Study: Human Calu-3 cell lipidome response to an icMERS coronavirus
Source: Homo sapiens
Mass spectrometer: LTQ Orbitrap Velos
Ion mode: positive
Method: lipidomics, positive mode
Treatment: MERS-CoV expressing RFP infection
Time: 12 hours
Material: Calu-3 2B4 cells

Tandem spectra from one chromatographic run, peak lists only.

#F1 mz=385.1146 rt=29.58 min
{"mzs": [162.947, 163.962, 180.890, 182.040, 281.033, 282.006, 300.098, 328.242, 367.366, 368.364, 369.307],
 "intensities": [100.00, 69.53, 5.88, 3.76, 3.85, 11.46, 2.64, 7.36, 3.22, 13.54, 4.15]}

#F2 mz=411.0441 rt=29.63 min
{"mzs": [216.960, 328.289, 337.313, 338.307, 350.275, 351.254, 393.344, 394.366],
 "intensities": [100.00, 3.88, 3.40, 10.55, 5.53, 4.22, 13.73, 3.26]}

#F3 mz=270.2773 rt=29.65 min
{"mzs": [71.083, 137.129, 184.979, 188.050, 193.135, 206.972, 210.118, 212.168, 224.204, 228.179, 234.109, 235.260, 252.164, 253.265],
 "intensities": [8.92, 7.34, 10.05, 7.03, 10.64, 13.57, 11.61, 9.27, 9.74, 15.47, 11.46, 13.15, 79.88, 100.00]}

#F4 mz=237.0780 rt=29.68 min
{"mzs": [116.968, 134.978, 152.989, 195.036, 207.068, 223.064, 237.079],
 "intensities": [32.23, 3.77, 1.03, 46.39, 1.56, 1.82, 100.00]}

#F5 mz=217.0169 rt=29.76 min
{"mzs": [107.111, 111.040, 114.016, 115.081, 130.029, 154.999, 155.929, 157.029, 157.976, 173.010, 176.087, 181.219, 194.008, 199.067],
 "intensities": [5.84, 13.02, 3.99, 6.89, 4.91, 50.54, 6.72, 100.00, 13.96, 69.04, 13.48, 6.00, 8.05, 48.19]}

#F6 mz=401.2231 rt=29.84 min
{"mzs": [300.358, 311.333, 343.408, 345.127, 346.135, 355.292, 365.305, 382.366, 383.286, 384.336, 393.026],
 "intensities": [4.10, 3.92, 2.28, 100.00, 9.43, 4.85, 3.38, 3.67, 19.78, 4.15, 2.31]}

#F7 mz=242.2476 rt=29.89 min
{"mzs": [88.048, 125.916, 144.915, 166.144, 169.094, 182.084, 184.087, 196.140, 200.129, 206.211, 207.217, 224.122, 225.169, 227.093],
 "intensities": [13.45, 7.34, 8.07, 7.36, 7.87, 30.44, 9.42, 10.69, 20.04, 11.79, 18.79, 56.79, 100.00, 11.78]}

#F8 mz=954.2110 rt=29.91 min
{"mzs": [340.002, 481.349, 580.158, 598.302, 614.292, 834.615, 867.550, 868.817, 872.072, 894.609, 910.215, 918.622, 936.169, 937.180],
 "intensities": [9.13, 4.75, 100.00, 18.26, 9.03, 10.53, 6.51, 6.16, 5.34, 14.28, 5.46, 6.03, 11.67, 6.69]}

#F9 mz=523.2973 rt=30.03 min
{"mzs": [114.907, 116.952, 193.011, 221.038, 297.102, 309.121, 325.143, 401.168, 445.338, 463.302, 505.319, 506.268],
 "intensities": [3.66, 22.68, 10.65, 19.53, 3.85, 7.13, 52.88, 100.00, 3.81, 3.29, 7.95, 2.01]}

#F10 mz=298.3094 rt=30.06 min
{"mzs": [171.080, 194.131, 200.221, 220.093, 236.907, 238.249, 240.080, 253.270, 256.228, 263.250, 270.183, 280.229, 281.272, 282.104],
 "intensities": [5.41, 5.18, 6.87, 7.40, 5.19, 6.17, 6.83, 4.71, 5.19, 35.72, 5.61, 93.26, 100.00, 8.57]}

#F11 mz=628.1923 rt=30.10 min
{"mzs": [206.975, 223.027, 241.009, 341.378, 355.068, 371.096, 389.184, 445.110, 543.051, 569.488, 593.115, 609.705, 610.572, 611.317],
 "intensities": [6.88, 38.16, 3.62, 7.48, 30.54, 100.00, 3.83, 38.16, 3.75, 3.49, 36.67, 4.05, 7.62, 9.71]}

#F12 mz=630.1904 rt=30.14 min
{"mzs": [223.003, 224.043, 225.022, 355.124, 357.124, 371.088, 372.097, 373.081, 445.248, 446.177, 447.167, 595.094, 612.429, 613.306],
 "intensities": [40.38, 17.54, 26.71, 19.81, 22.77, 60.94, 39.99, 100.00, 18.16, 11.46, 58.59, 66.46, 20.35, 20.48]}
